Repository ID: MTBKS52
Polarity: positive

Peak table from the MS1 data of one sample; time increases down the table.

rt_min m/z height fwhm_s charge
17.54 487.364 5.5e1 8 -
17.55 584.615 7.2e1 7 -
17.55 758.709 3.9e1 5 -
17.55 481.462 3.1e1 6 -
17.55 670.627 8.1e1 5 -
17.55 498.495 7.6e1 4 -
17.55 689.646 5.8e1 6 -
17.56 625.620 9.0e1 4 -
17.56 468.432 4.3e1 6 -
17.56 490.435 4.2e1 4 -
17.57 508.485 9.0e1 7 -
17.57 684.638 8.4e1 6 -
17.57 680.703 7.3e1 4 -
17.57 710.712 3.1e1 3 -
17.58 549.522 7.3e1 4 -
17.58 146.985 4.3e1 6 -
17.59 469.920 8.6e1 5 -
17.60 518.458 5.4e1 5 -
17.60 421.324 4.7e1 3 -
17.61 129.991 4.2e1 3 -
17.62 553.554 7.1e1 3 -
17.62 413.268 5.9e1 3 -
17.62 771.835 4.8e1 4 -
17.63 574.534 9.4e1 4 -
17.63 802.779 6.3e1 4 -
17.63 713.655 3.5e1 4 -
17.63 294.941 2.7e1 5 -
17.64 683.637 4.7e1 3 -
17.64 1210.675 3.2e1 5 -
17.65 1032.758 3.1e1 4 -
17.66 587.513 6.2e1 7 -
17.66 561.496 5.6e1 4 -
17.66 1126.747 3.6e1 4 -
17.68 1586.639 7.7e1 4 -
17.69 1247.752 5.4e1 4 -
17.69 872.817 5.0e1 4 -
17.70 639.638 7.6e1 2 -
17.70 629.539 7.0e1 4 -
17.70 661.643 6.1e1 5 -
17.70 1654.584 5.8e1 5 -
17.70 786.804 5.5e1 6 -
17.71 651.635 9.4e1 5 -
17.71 1013.814 8.1e1 6 -
17.71 702.640 7.0e1 5 -
17.71 744.767 5.3e1 5 -
17.71 612.515 4.8e1 3 -
17.72 877.841 8.6e1 3 -
17.72 631.588 8.6e1 7 -
17.72 605.887 7.9e1 3 -
17.72 940.809 6.0e1 3 -
17.74 560.506 9.3e1 8 -
17.74 672.636 9.2e1 6 -
17.74 673.886 8.1e1 7 -
17.74 512.518 7.4e1 3 -
17.75 679.642 8.3e1 3 -
17.75 508.479 7.4e1 5 -
17.75 541.529 5.6e1 3 -
17.76 922.772 3.4e1 3 -
17.77 115.085 8.4e1 7 -
17.78 696.646 5.9e1 5 -
17.83 173.973 3.4e1 2 -
17.87 109.018 3.2e1 7 -
17.88 103.955 2.3e1 6 -
17.88 127.457 2.3e1 7 -
17.89 110.521 8.5e1 12 -
17.89 138.986 2.0e1 4 -
17.90 157.997 2.8e1 4 -
17.91 206.446 1.5e1 6 -
17.92 114.968 5.6e1 9 -
17.94 171.995 9.1e1 9 -
17.94 387.824 4.6e1 4 -
17.94 532.724 2.1e1 3 -
17.95 486.780 4.6e1 5 -
17.96 173.953 5.6e1 10 -
17.96 456.787 2.9e1 2 -
17.96 482.756 2.2e1 5 -
17.97 675.642 1.9e1 4 -
17.98 484.803 6.8e1 4 -
17.98 345.838 3.5e1 5 -
17.98 143.956 3.3e1 5 -
17.99 310.852 6.0e1 6 -
17.99 127.454 1.4e1 4 -
17.99 261.900 5.4e1 7 -
17.99 109.020 3.1e1 7 -
18.00 258.886 7.5e1 9 -
18.00 417.779 1.4e1 5 -
18.01 142.966 8.1e1 17 -
18.01 111.973 5.7e1 6 -
18.01 350.859 3.9e1 4 -
18.01 249.888 2.7e1 4 -
18.02 148.470 1.5e1 3 -
18.04 139.011 2.8e1 5 -
18.04 650.640 1.5e1 4 -
18.05 128.954 6.2e1 10 -
18.06 110.519 4.2e1 5 -
18.06 144.976 3.1e1 5 -
18.06 251.944 1.5e1 5 -
18.07 111.971 4.6e1 7 -
18.07 500.718 1.7e1 5 -
18.07 125.964 1.6e1 7 -
18.08 223.912 4.4e1 3 -
18.08 484.786 2.5e1 5 -
18.09 145.977 1.4e1 5 -
18.10 143.960 4.5e1 6 -
18.10 236.941 4.3e1 5 -
18.10 140.964 2.0e1 7 -
18.10 449.794 1.2e1 3 -
18.11 149.955 4.3e1 3 -
18.11 153.941 1.1e1 3 -
18.12 258.889 8.1e1 3 -
18.12 114.965 4.3e1 10 -
18.12 507.750 1.6e1 4 -
18.14 419.781 9.1e0 4 -
18.14 176.975 8.2e0 7 -
18.15 334.875 7.7e1 4 -
18.15 408.785 2.0e1 4 -
18.15 111.518 1.2e1 6 -
18.15 541.699 8.1e0 5 -
18.17 126.966 2.3e1 9 -
18.18 145.959 2.8e1 5 -
18.18 225.887 1.4e1 5 -
18.18 151.957 1.4e1 5 -
18.19 111.970 3.6e1 8 -
18.19 144.989 1.7e1 8 -
18.20 143.969 3.4e1 5 -
18.20 117.938 1.8e1 4 -
18.20 183.980 1.7e1 4 -
18.20 291.849 1.0e1 4 -
18.21 112.963 1.4e1 4 -
18.21 101.042 1.2e1 4 -
18.21 490.713 8.1e0 5 -
18.21 165.453 4.5e1 4 -
18.21 165.975 6.0e0 3 -
18.22 414.730 2.4e1 4 -
18.23 484.758 1.4e1 5 -
18.24 114.968 3.6e1 5 -
18.24 119.067 4.3e0 4 -
18.25 126.968 1.4e1 6 -
18.25 345.803 4.1e0 5 -
18.26 338.842 5.9e1 5 -
18.26 131.963 1.4e1 4 -
18.26 200.993 1.4e1 4 -
18.26 176.986 7.1e0 6 -
18.26 356.847 6.1e0 4 -
18.27 412.769 1.3e1 5 -
18.27 117.964 4.5e0 4 -
18.30 206.924 8.1e0 7 -
18.30 277.889 6.1e0 6 -
18.31 102.018 7.1e0 5 -
18.32 142.964 6.7e1 6 -
18.32 193.922 9.2e1 9 -
18.32 149.958 2.7e1 4 -
18.32 118.940 1.2e1 4 -
18.32 107.956 1.1e1 3 -
18.33 128.958 4.7e1 4 -
18.33 129.951 3.4e0 5 -
18.36 110.016 3.5e1 4 -
18.36 427.827 4.1e0 4 -
18.37 191.933 9.1e0 3 -
18.37 130.006 9.4e0 11 -
18.37 211.923 7.1e0 5 -
18.37 314.874 3.0e0 3 -
18.38 100.930 6.1e0 6 -
18.39 112.018 1.1e1 4 -
18.39 105.967 6.1e0 5 -
18.40 117.927 1.4e1 4 -
18.41 103.953 7.1e0 3 -
18.43 193.927 6.6e1 5 -
18.43 310.831 1.5e1 6 -
18.43 112.962 1.1e1 8 -
18.44 304.868 1.4e1 3 -
18.45 117.936 1.4e1 6 -
18.46 236.938 2.0e1 3 -
18.47 157.038 1.0e1 4 -
18.48 111.026 3.7e1 8 -
18.48 145.955 2.3e1 4 -
18.48 111.974 1.5e1 2 -
18.49 158.009 2.8e1 3 -
18.51 118.941 3.2e1 3 -
18.51 107.950 1.5e1 8 -
18.51 100.934 5.1e0 4 -
18.52 143.958 4.7e1 9 -
18.52 119.052 6.1e0 5 -
18.53 111.022 1.6e1 4 -
18.53 100.506 8.1e0 2 -
18.54 114.971 2.3e1 8 -
18.54 112.975 7.1e0 6 -
18.55 140.979 1.4e1 7 -
18.55 129.035 1.0e1 4 -
18.57 191.920 6.1e0 4 -
18.57 242.871 5.1e0 4 -
18.58 139.963 5.0e1 7 -
18.59 186.953 5.8e1 6 -
18.59 193.922 5.3e1 9 -
18.60 156.968 1.5e1 5 -
18.60 183.949 5.1e0 4 -
18.62 118.945 5.3e1 8 -
18.63 100.935 1.0e1 4 -
18.64 129.994 4.1e0 4 -
18.65 135.945 2.9e1 3 -
18.65 287.880 1.4e1 8 -
18.65 110.027 3.0e0 3 -
18.65 101.051 9.1e0 7 -
18.67 130.968 6.5e1 5 -
18.67 117.940 2.5e1 4 -
18.68 102.011 5.1e0 6 -
18.70 111.026 2.0e1 7 -
18.70 114.983 1.1e1 6 -
18.70 112.945 3.0e0 5 -
18.70 210.898 5.1e0 3 -
18.71 490.705 2.0e0 3 -
18.72 157.034 7.1e0 3 -
18.73 101.049 7.1e0 4 -
18.73 112.967 7.1e0 4 -
18.74 135.949 3.6e1 4 -
18.74 260.915 3.0e0 5 -
18.75 154.920 3.0e0 5 -
18.76 144.980 1.0e1 6 -
18.76 143.174 2.0e0 4 -
18.77 572.623 2.0e0 4 -
18.78 139.032 1.5e1 6 -
18.79 456.777 3.0e0 4 -
18.81 379.860 4.1e0 5 -
18.81 163.941 2.2e1 5 -
18.82 146.937 2.9e1 5 -
18.83 179.067 6.8e0 3 -
18.84 193.922 4.0e1 4 -
18.84 159.970 2.7e1 4 -
18.84 107.954 1.7e1 4 -
18.86 142.969 3.7e1 3 -
18.86 338.838 3.0e1 3 -
18.86 191.939 9.1e0 5 -
18.86 174.969 2.0e0 7 -
18.87 106.997 5.1e0 2 -
18.87 118.941 6.5e1 5 -
18.87 114.975 7.6e0 5 -
18.89 139.959 2.8e1 8 -
18.89 111.028 2.4e1 14 -
18.90 153.938 5.1e0 4 -
18.93 149.971 6.2e0 4 -
18.93 290.886 4.1e0 3 -
18.94 212.912 2.0e0 4 -
18.95 130.970 6.7e1 24 -
18.95 193.916 2.1e1 6 -
18.96 129.034 1.2e1 3 -
18.96 262.848 6.1e0 4 -
18.96 161.002 5.1e0 6 -
18.97 117.935 3.2e1 11 -
18.97 142.963 3.2e1 7 -
18.97 304.882 1.6e1 6 -
18.97 108.962 3.0e0 3 -
18.98 146.935 3.4e1 11 -
18.98 186.951 4.5e1 8 -
18.98 146.958 1.7e1 5 -
18.98 103.958 3.0e0 5 -
18.99 128.951 1.9e1 4 -
18.99 129.056 5.1e0 4 -
18.99 137.959 3.0e0 6 -
19.00 408.772 7.1e0 5 -
19.01 145.951 3.8e1 3 -
19.01 265.862 4.7e0 4 -
19.02 142.956 2.3e1 7 -
19.02 115.964 3.0e0 8 -
19.03 234.963 1.4e1 3 -
19.03 223.066 6.1e0 3 -
19.03 107.953 2.2e1 9 -
19.03 119.052 6.4e0 6 -
19.04 195.927 9.2e0 5 -
19.05 143.955 2.9e1 5 -
19.05 139.965 2.2e1 11 -
19.05 157.027 7.7e0 4 -
19.05 459.792 3.0e0 3 -
19.06 193.922 2.3e1 4 -
19.06 643.696 2.0e0 3 -
19.08 187.903 6.1e0 4 -
19.09 128.952 2.1e1 6 -
19.09 148.937 3.0e0 2 -
19.09 118.947 5.5e1 5 -
19.09 135.948 4.9e1 9 -
19.12 388.808 4.1e0 5 -
19.12 114.076 3.0e0 4 -
19.13 111.031 1.6e1 3 -
19.14 117.937 2.7e1 5 -
19.15 118.944 5.7e1 10 -
19.15 146.940 3.6e1 5 -
19.15 113.965 3.1e1 5 -
19.15 114.983 7.2e0 4 -
19.15 115.953 4.5e0 5 -
19.16 221.045 3.0e0 3 -
19.18 182.979 3.1e1 4 -
19.18 111.026 1.9e1 3 -
19.18 100.931 6.5e0 3 -
19.18 334.872 3.0e0 3 -
19.18 298.865 2.0e0 5 -
19.19 106.983 6.3e0 7 -
19.19 223.045 3.0e0 3 -
19.19 342.857 3.0e0 6 -
19.20 186.961 4.9e1 8 -
19.20 356.838 5.1e0 3 -
19.21 114.979 6.1e0 4 -
19.22 133.947 4.1e0 3 -
19.22 137.966 3.7e0 4 -
19.23 159.979 1.3e1 5 -
19.24 117.933 2.8e1 8 -
19.24 107.947 1.6e1 5 -
19.25 118.946 5.7e1 3 -
19.25 112.953 5.1e0 4 -
19.25 125.982 4.1e0 3 -
19.26 154.964 1.3e1 4 -
19.26 137.069 8.1e0 4 -
19.27 142.960 2.5e1 4 -
19.27 102.012 7.1e0 6 -
19.27 114.971 6.1e0 3 -
19.28 157.035 1.0e1 5 -
19.30 191.913 4.1e0 6 -
19.30 142.965 2.6e1 4 -
19.33 100.936 8.9e0 8 -
19.34 159.958 1.7e1 7 -
19.35 135.943 3.7e1 5 -
19.35 146.938 2.2e1 9 -
19.36 145.928 3.1e1 4 -
19.36 128.948 1.9e1 4 -
19.36 163.933 1.9e1 6 -
19.36 114.071 2.0e0 3 -
19.36 155.963 2.0e0 3 -
19.37 118.947 5.3e1 8 -
19.37 141.005 9.3e0 5 -
19.38 186.957 5.3e1 5 -
19.38 156.965 1.2e1 6 -
19.38 117.928 1.0e1 4 -
19.39 111.026 1.9e1 6 -
19.39 171.138 2.0e0 2 -
19.40 179.069 8.1e0 4 -
19.40 133.954 5.7e0 5 -
19.40 208.947 3.0e0 5 -
19.41 184.980 1.5e1 9 -
19.41 191.925 4.6e0 5 -
19.41 107.953 2.3e1 4 -
19.41 414.728 8.1e0 4 -
19.41 144.949 4.1e0 4 -
19.41 161.934 3.0e0 7 -
19.41 164.935 3.0e0 5 -
19.42 102.011 3.9e0 3 -
19.44 142.966 2.9e1 5 -
19.44 221.039 8.1e0 2 -
19.45 128.031 5.1e0 3 -
19.45 175.032 3.0e0 4 -
19.46 136.952 3.2e0 4 -
